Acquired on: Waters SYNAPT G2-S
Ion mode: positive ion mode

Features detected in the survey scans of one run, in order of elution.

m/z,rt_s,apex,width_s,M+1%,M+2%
139.914,789,9.3e2,32,-,-
184.889,789,8.9e2,23,-,-
123.941,789,7.7e2,45,-,-
399.178,789,6.9e2,20,-,-
255.120,789,5.4e2,73,-,-
438.855,789,3.9e2,125,-,-
153.102,789,3.7e2,171,-,-
747.552,789,3.0e2,51,-,-
401.141,789,2.8e2,53,-,-
347.128,789,2.5e2,23,-,-
130.109,789,2.2e2,44,-,-
248.870,792,1.7e3,36,-,-
216.923,792,1.7e3,28,-,-
384.844,792,1.0e3,17,-,-
259.915,792,9.9e2,23,-,-
234.893,792,9.6e2,28,-,-
504.844,792,9.3e2,17,-,-
112.896,792,9.2e2,79,-,-
250.868,792,8.3e2,20,-,-
572.828,792,7.3e2,17,-,-
370.868,792,7.1e2,20,-,-
520.818,792,6.5e2,20,-,-
290.074,792,6.4e2,20,-,-
479.849,792,6.0e2,17,-,-
411.862,792,5.7e2,33,-,-
379.914,792,5.6e2,20,-,-
107.060,792,4.8e2,115,-,-
386.841,792,4.1e2,120,-,-
114.893,792,4.0e2,48,-,-
817.661,792,3.4e2,60,-,-
221.162,792,3.4e2,36,-,-
758.212,792,3.4e2,64,-,-
337.236,792,3.3e2,61,-,-
144.982,797,1.8e3,160,-,-
368.870,797,1.7e3,17,-,-
105.954,797,1.6e3,180,-,-
436.857,797,1.5e3,20,-,-
274.873,797,1.3e3,17,-,-
410.848,797,1.2e3,12,-,-
478.835,797,1.2e3,12,-,-
190.912,797,9.6e2,20,-,-
146.980,797,8.8e2,73,-,-
656.793,797,8.5e2,17,-,-
546.822,797,7.6e2,17,-,-
275.890,797,7.2e2,17,-,-
452.830,797,6.9e2,20,-,-
108.081,797,6.5e2,36,-,-
683.807,797,6.1e2,12,-,-
588.804,797,6.1e2,20,-,-
766.756,797,6.0e2,23,-,-
139.086,797,5.8e2,64,-,-
845.701,797,5.6e2,20,-,-
134.071,797,5.6e2,40,-,-
327.902,797,4.7e2,17,-,-
342.860,797,4.2e2,20,-,-
589.822,797,3.0e2,23,-,-
189.113,801,1.5e3,24,-,-
835.750,801,3.9e2,32,-,-
133.063,806,1.2e3,24,-,-
197.916,809,1.3e3,20,-,-
113.940,809,5.7e2,35,-,-
134.954,809,5.0e2,23,-,-
774.904,813,5.5e2,16,-,-
116.975,817,1.2e3,48,-,-
230.889,817,1.1e3,28,-,-
193.930,817,6.6e2,25,-,-
139.963,817,3.6e2,28,-,-
111.968,821,1.3e3,43,-,-
138.963,821,6.4e2,28,-,-
160.964,821,5.7e2,28,-,-
136.462,826,3.2e2,28,-,-
131.951,829,1.8e3,39,-,-
172.977,829,1.6e3,47,-,-
192.922,829,7.8e2,23,-,-
217.859,829,7.4e2,36,-,-
219.898,829,7.3e2,36,-,-
138.959,829,6.1e2,15,-,-
258.885,829,4.5e2,44,-,-
192.937,829,4.4e2,80,-,-
145.929,829,4.4e2,32,-,-
220.113,829,2.9e2,51,-,-
249.394,829,2.3e2,15,-,-
277.891,829,2.2e2,43,-,-
201.887,834,1.1e3,59,-,-
193.916,834,1.1e3,55,-,-
234.862,834,1.0e3,31,-,-
135.992,834,1.0e3,41,-,-
280.865,834,7.1e2,15,-,-
156.966,834,4.0e2,36,-,-
295.836,834,4.0e2,44,-,-
226.393,834,3.7e2,24,-,-
252.898,834,3.3e2,28,-,-
116.927,834,2.4e2,44,-,-
453.780,834,2.4e2,28,-,-
228.891,834,2.1e2,31,-,-
174.878,834,2.1e2,20,-,-
194.944,834,2.1e2,32,-,-
262.857,837,1.5e3,41,-,-
110.961,837,5.1e2,31,-,-
348.885,837,5.0e2,47,-,-
189.945,837,4.3e2,31,-,-
412.759,837,3.9e2,39,-,-
151.946,837,2.8e2,20,-,-
329.844,837,2.6e2,36,-,-
183.958,837,2.2e2,36,-,-
275.888,840,1.1e3,47,-,-
276.884,840,1.1e3,36,-,-
172.861,840,7.2e2,20,-,-
282.221,840,4.4e2,36,-,-
187.405,840,3.7e2,28,-,-
127.974,840,3.2e2,35,-,-
242.880,840,2.0e2,23,-,-
368.836,840,1.6e2,31,-,-
191.932,845,1.2e3,39,-,-
290.862,845,5.9e2,28,-,-
193.935,845,3.6e2,52,-,-
207.944,845,3.6e2,60,-,-
289.910,845,3.3e2,20,-,-
361.819,845,3.3e2,47,-,-
210.410,845,2.9e2,20,-,-
312.839,845,2.3e2,55,-,-
184.940,845,2.3e2,39,-,-
188.938,849,9.4e2,64,-,-
411.755,849,8.9e2,55,-,-
291.859,849,4.2e2,39,-,-
238.933,849,3.9e2,36,-,-
425.784,849,3.6e2,39,-,-
408.852,849,3.3e2,52,-,-
227.937,849,2.8e2,59,-,-
179.938,849,2.7e2,51,-,-
135.945,849,1.8e2,44,-,-
284.926,849,1.6e2,51,-,-
210.941,853,5.5e2,39,-,-
156.993,853,2.7e2,36,-,-
212.938,853,2.7e2,23,-,-
114.935,853,2.6e2,36,-,-
131.973,853,2.3e2,36,-,-
311.936,853,2.2e2,24,-,-
303.882,861,4.8e2,70,-,-
244.913,861,2.2e2,39,-,-
131.963,865,6.0e2,20,-,-
288.913,865,3.2e2,43,-,-
231.889,865,2.4e2,47,-,-
334.823,865,2.4e2,32,-,-
136.932,868,1.0e3,31,-,-
337.857,868,2.8e2,20,-,-
238.938,868,2.2e2,36,-,-
269.972,868,1.3e2,31,-,-
255.877,876,6.1e2,39,24,-
153.919,876,2.5e2,36,-,-
347.815,876,2.1e2,36,-,-
317.849,884,2.2e2,28,-,-
